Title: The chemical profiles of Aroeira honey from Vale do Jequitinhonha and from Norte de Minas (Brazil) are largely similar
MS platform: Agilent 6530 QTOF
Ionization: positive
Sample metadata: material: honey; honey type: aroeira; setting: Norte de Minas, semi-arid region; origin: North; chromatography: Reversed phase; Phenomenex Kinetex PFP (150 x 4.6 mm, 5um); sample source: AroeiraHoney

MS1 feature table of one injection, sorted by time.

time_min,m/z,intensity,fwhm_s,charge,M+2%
9.19,239.113,4.0e3,5,-,-
9.19,111.081,4.0e3,4,-,-
9.19,431.208,3.5e3,3,-,-
9.19,468.189,3.1e3,3,-,-
9.19,253.053,2.8e3,5,-,-
9.19,541.110,2.7e3,4,1,-
9.19,225.058,2.6e3,5,-,-
9.19,193.111,2.1e3,3,-,-
9.19,221.103,1.9e3,6,-,-
9.19,579.085,1.4e3,3,-,-
9.19,123.116,1.4e3,6,-,-
9.19,577.089,1.4e3,3,-,-
9.19,227.055,1.4e3,4,-,-
9.19,497.236,1.2e3,4,-,-
9.19,291.082,1.2e3,6,-,-
9.19,269.074,1.2e3,3,-,-
9.19,124.991,1.1e3,5,-,-
9.19,599.066,1.1e3,3,-,-
9.19,151.111,1.1e3,5,-,-
9.19,383.031,1.1e3,3,-,-
9.19,331.061,1.0e3,3,-,-
9.20,387.170,4.7e3,5,1,-
9.20,208.123,4.4e3,3,-,-
9.20,415.237,3.7e3,4,-,-
9.20,227.096,3.3e3,4,-,-
9.20,143.002,3.0e3,5,-,-
9.20,289.075,2.7e3,4,-,-
9.20,243.023,2.7e3,5,-,-
9.20,597.296,1.9e3,5,1,-
9.20,248.097,1.9e3,4,-,-
9.20,439.235,1.8e3,4,-,-
9.20,111.011,1.8e3,4,-,-
9.20,277.095,1.8e3,5,-,-
9.20,223.065,1.7e3,6,-,-
9.20,401.250,1.5e3,4,-,-
9.20,527.231,1.5e3,4,-,-
9.20,309.097,1.5e3,4,-,-
9.20,581.262,1.5e3,4,-,-
9.20,533.264,1.5e3,4,-,-
9.20,365.227,1.4e3,3,-,-
9.20,543.224,1.4e3,4,-,-
9.20,376.128,1.0e3,3,-,-
9.20,285.054,1.0e3,4,-,-
9.20,216.123,9.8e2,10,-,-
9.21,393.121,2.1e3,4,-,-
9.21,237.080,1.7e3,5,-,-
9.21,551.254,1.1e3,4,-,-
9.21,540.099,1.0e3,4,-,-
9.21,653.351,1.0e3,4,-,-
9.21,308.129,9.8e2,6,-,-
9.22,267.066,1.8e3,10,-,-
9.22,119.086,1.6e3,13,-,-
9.22,149.065,1.5e3,4,-,-
9.22,542.228,1.3e3,4,-,-
9.22,598.072,1.1e3,3,-,-
9.23,318.111,1.8e3,4,-,-
9.24,211.086,1.9e3,5,-,-
9.24,353.112,1.2e3,4,-,-
9.24,147.055,4.2e3,3,-,-
9.24,158.060,1.1e3,5,-,-
9.24,217.105,1.1e3,11,-,-
9.25,258.113,2.0e3,3,-,-
9.26,329.174,2.1e3,8,-,-
9.26,161.060,1.7e3,26,-,-
9.26,228.104,1.5e3,7,-,-
9.26,234.148,1.4e3,8,-,-
9.26,167.107,1.3e3,3,-,-
9.26,204.981,1.0e3,4,-,-
9.27,285.124,4.6e3,4,-,-
9.27,194.119,1.3e3,8,-,-
9.28,411.164,2.2e3,5,-,-
9.28,233.135,1.4e3,4,-,-
9.28,245.080,1.2e3,11,-,-
9.28,513.160,1.1e3,6,-,-
9.28,121.099,1.1e3,11,-,-
9.29,144.066,4.1e3,3,-,-
9.29,287.103,3.9e3,4,-,-
9.29,319.173,2.3e3,4,-,-
9.29,445.800,1.6e3,10,-,-
9.29,286.131,1.4e3,4,-,-
9.29,264.123,1.3e3,9,-,-
9.29,158.153,1.3e3,10,-,-
9.29,255.108,1.3e3,4,-,-
9.29,473.828,1.1e3,6,-,-
9.29,215.083,4.2e3,5,-,-
9.29,289.163,4.1e3,5,-,-
9.29,271.087,3.1e3,4,-,-
9.29,441.803,1.8e3,24,-,-
9.29,193.141,1.7e3,4,-,-
9.29,178.085,1.1e3,4,-,-
9.29,336.110,1.0e3,6,-,-
9.30,169.077,2.5e3,5,-,-
9.30,139.075,1.6e3,15,-,-
9.30,257.128,1.3e3,4,-,-
9.30,170.996,1.2e3,17,-,-
9.30,325.268,1.1e3,4,-,-
9.31,141.037,1.4e3,12,-,-
9.31,162.114,1.1e3,17,-,-
9.31,280.157,1.0e3,5,-,-
9.32,149.058,1.7e3,4,-,-
9.32,345.148,1.5e3,12,-,-
9.32,261.131,1.2e3,6,-,-
9.32,943.992,1.2e3,12,-,-
9.32,267.062,1.0e3,3,-,-
9.32,179.071,1.0e3,4,-,-
9.32,132.081,1.0e3,13,-,-
9.32,329.111,9.9e2,5,-,-
9.33,275.143,1.0e3,4,-,-
9.34,217.099,1.9e3,6,-,-
9.34,188.071,1.7e3,8,-,-
9.34,389.179,1.6e3,3,-,-
9.35,133.930,1.5e3,6,-,-
9.35,289.121,1.3e3,5,-,-
9.35,147.983,2.2e3,5,-,-
9.35,105.044,1.6e3,5,-,-
9.36,191.002,4.2e3,5,1,-
9.36,249.025,4.0e3,4,-,-
9.36,153.028,2.6e3,5,-,-
9.36,427.038,2.1e3,4,-,-
9.36,383.059,1.8e3,4,-,-
9.36,439.158,1.5e3,3,-,-
9.36,175.008,1.5e3,5,-,-
9.36,399.126,1.4e3,7,-,-
9.36,623.043,1.2e3,3,-,-
9.36,629.060,1.1e3,2,-,-
9.36,207.030,1.0e3,13,-,-
9.36,346.093,1.0e3,4,-,-
9.37,381.118,3.7e3,4,-,-
9.37,251.015,3.5e3,4,-,-
9.37,421.021,3.2e3,3,-,-
9.37,385.051,2.7e3,4,-,-
9.37,108.055,1.6e3,5,-,-
9.37,216.128,1.4e3,9,-,-
9.37,358.153,1.3e3,6,-,-
9.37,260.023,1.2e3,4,-,-
9.37,279.021,1.2e3,4,-,-
9.37,276.957,1.1e3,6,-,-
9.38,379.100,4.1e3,3,1,-
9.38,286.202,3.2e3,5,-,-
9.38,351.134,2.1e3,6,-,-
9.38,244.047,1.9e3,4,-,-
9.38,275.997,1.8e3,6,-,-
9.38,365.099,1.6e3,3,-,-
9.38,172.063,1.3e3,4,-,-
9.38,372.159,1.3e3,7,-,-
9.38,177.996,1.2e3,4,-,-
9.38,547.200,1.1e3,5,-,-
9.38,441.299,1.1e3,15,-,-
9.39,463.173,1.9e3,28,-,-
9.39,371.168,1.9e3,7,-,-
9.39,109.065,1.8e3,10,-,-
9.39,123.044,1.6e3,6,-,-
9.39,261.128,1.5e3,27,-,-
9.39,204.010,1.5e3,5,-,-
9.40,359.132,3.5e3,5,-,-
9.40,111.044,1.9e3,6,-,-
9.40,343.135,1.3e3,8,-,-
9.40,450.233,1.1e3,6,-,-
9.40,373.184,4.4e3,5,1,-
9.40,315.156,2.2e3,21,-,-
9.40,244.942,1.7e3,30,-,-
9.40,148.041,1.1e3,7,-,-
9.41,343.131,1.4e3,6,-,-
9.41,223.066,1.0e3,3,-,-
9.42,371.228,3.2e3,5,-,-
9.42,257.132,1.3e3,8,-,-
9.42,259.117,1.2e3,4,-,-
9.43,215.126,4.7e3,17,-,-
9.43,113.964,2.4e3,20,-,-
9.43,388.252,1.9e3,5,-,-
9.43,345.152,1.7e3,7,-,-
9.43,305.155,1.6e3,9,-,-
9.43,158.155,1.0e3,7,-,-
9.43,363.112,9.9e2,8,-,-
9.44,183.093,1.6e3,5,-,-
9.44,144.105,1.1e3,6,-,-
9.44,174.056,1.1e3,4,-,-
9.44,473.828,1.0e3,14,-,-
9.45,123.098,2.1e3,11,-,-
9.45,347.085,1.6e3,16,-,-
9.45,265.023,1.5e3,12,-,-
9.45,217.109,1.1e3,4,-,-
9.45,290.105,1.1e3,4,-,-
9.46,133.927,1.8e3,38,-,-
9.46,108.081,1.7e3,12,-,-
9.46,367.134,1.6e3,4,-,-
9.46,257.129,1.4e3,9,-,-
9.46,270.090,1.0e3,4,-,-
9.46,137.964,1.7e3,15,-,-
9.46,176.070,1.4e3,5,-,-
9.46,353.302,1.3e3,14,-,-
9.47,269.129,3.6e3,5,-,-
9.47,122.967,1.4e3,7,-,-
9.47,136.078,1.1e3,5,-,-
9.48,185.108,3.5e3,5,-,-
9.48,166.087,1.3e3,5,-,-
9.48,167.035,1.2e3,18,-,-
9.48,292.166,1.0e3,4,-,-
9.49,303.136,2.5e3,16,-,-
9.49,245.134,1.8e3,8,-,-
